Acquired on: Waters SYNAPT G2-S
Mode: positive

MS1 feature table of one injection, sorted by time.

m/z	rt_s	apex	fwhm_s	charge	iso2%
281.172	613	3.2e2	4	-	-
190.929	613	2.8e2	14	-	-
223.165	613	2.8e2	19	-	-
193.154	613	2.7e2	11	-	-
323.185	613	2.7e2	25	-	-
251.124	613	2.3e2	7	-	-
453.249	613	2.1e2	5	-	-
187.121	613	1.9e2	32	-	-
159.111	613	1.8e2	36	-	-
149.128	613	1.6e2	10	-	-
311.149	614	4.4e2	7	-	-
171.093	614	2.2e2	7	-	-
261.143	614	1.9e2	8	-	-
137.090	614	1.8e2	11	-	-
101.943	614	1.5e2	5	-	-
191.100	614	1.3e2	7	-	-
228.263	615	4.1e2	6	-	-
341.122	615	3.9e2	3	-	-
205.117	615	2.2e2	7	-	-
203.102	615	2.0e2	16	-	-
114.084	615	2.0e2	10	-	-
365.279	615	1.7e2	17	-	-
339.164	615	1.7e2	10	-	-
307.188	615	4.3e2	12	-	-
312.327	615	3.8e2	49	-	-
381.187	615	3.6e2	16	-	-
429.249	615	2.5e2	2	-	-
163.142	615	2.1e2	30	-	-
114.959	615	2.1e2	21	-	-
353.199	615	1.9e2	13	-	-
125.980	616	3.1e2	23	-	-
144.987	616	1.8e2	9	-	-
277.178	616	1.8e2	13	-	-
371.188	616	1.8e2	10	-	-
237.145	616	1.8e2	10	-	-
99.953	616	1.5e2	11	-	-
233.150	617	2.8e2	18	-	-
116.967	617	2.1e2	10	-	-
179.139	617	2.0e2	19	-	-
225.107	617	1.8e2	13	-	-
230.887	617	1.7e2	8	-	-
91.022	617	1.6e2	8	-	-
125.957	617	1.3e2	8	-	-
307.134	620	4.9e2	8	-	-
281.101	620	4.2e2	14	-	-
439.220	620	2.6e2	10	1	-
172.128	620	2.5e2	25	-	-
217.156	620	2.0e2	10	-	-
138.966	620	1.6e2	5	-	-
207.134	620	1.4e2	15	-	-
119.080	621	2.3e2	6	-	-
158.091	621	2.2e2	15	-	-
145.095	621	1.9e2	15	-	-
240.232	621	1.5e2	10	-	-
413.140	622	4.5e2	12	-	-
297.166	622	2.0e2	17	-	-
233.078	622	2.0e2	13	-	-
311.163	622	1.9e2	12	-	-
177.050	622	1.8e2	12	-	-
87.997	623	4.2e2	17	-	-
231.172	623	3.8e2	7	-	-
125.979	623	2.5e2	31	-	-
175.106	623	2.5e2	26	-	-
111.961	623	2.0e2	12	-	-
265.174	623	1.7e2	15	-	-
307.131	623	1.6e2	9	-	-
439.212	623	1.6e2	11	-	-
191.100	623	1.1e2	7	-	-
331.006	624	4.6e2	5	-	-
156.035	624	3.1e2	21	-	-
267.193	624	2.7e2	30	-	-
285.101	624	1.8e2	10	-	-
91.498	624	1.7e2	10	-	-
329.199	624	1.1e2	12	-	-
185.110	628	2.0e2	11	-	-
205.120	628	1.5e2	14	-	-
213.885	629	4.0e2	48	-	-
263.161	629	3.8e2	44	-	-
345.206	629	3.5e2	11	-	-
289.176	629	3.3e2	14	-	-
218.153	629	3.2e2	17	-	-
441.304	629	2.2e2	43	-	-
113.053	629	2.1e2	29	-	-
153.085	629	2.0e2	14	-	-
351.159	629	1.8e2	15	-	-
195.170	629	1.6e2	15	-	-
126.965	631	3.9e2	21	-	-
284.237	631	2.9e2	9	-	-
251.198	631	2.6e2	14	-	-
321.204	631	2.4e2	18	-	-
114.085	631	1.9e2	20	-	-
307.192	631	1.8e2	11	-	-
115.973	631	1.6e2	10	-	-
289.141	631	1.4e2	10	-	-
277.176	632	2.7e2	28	-	-
315.177	632	2.2e2	12	-	-
623.407	632	2.2e2	13	-	-
219.171	632	2.1e2	24	-	-
140.956	632	1.5e2	7	-	-
223.128	632	1.4e2	17	-	-
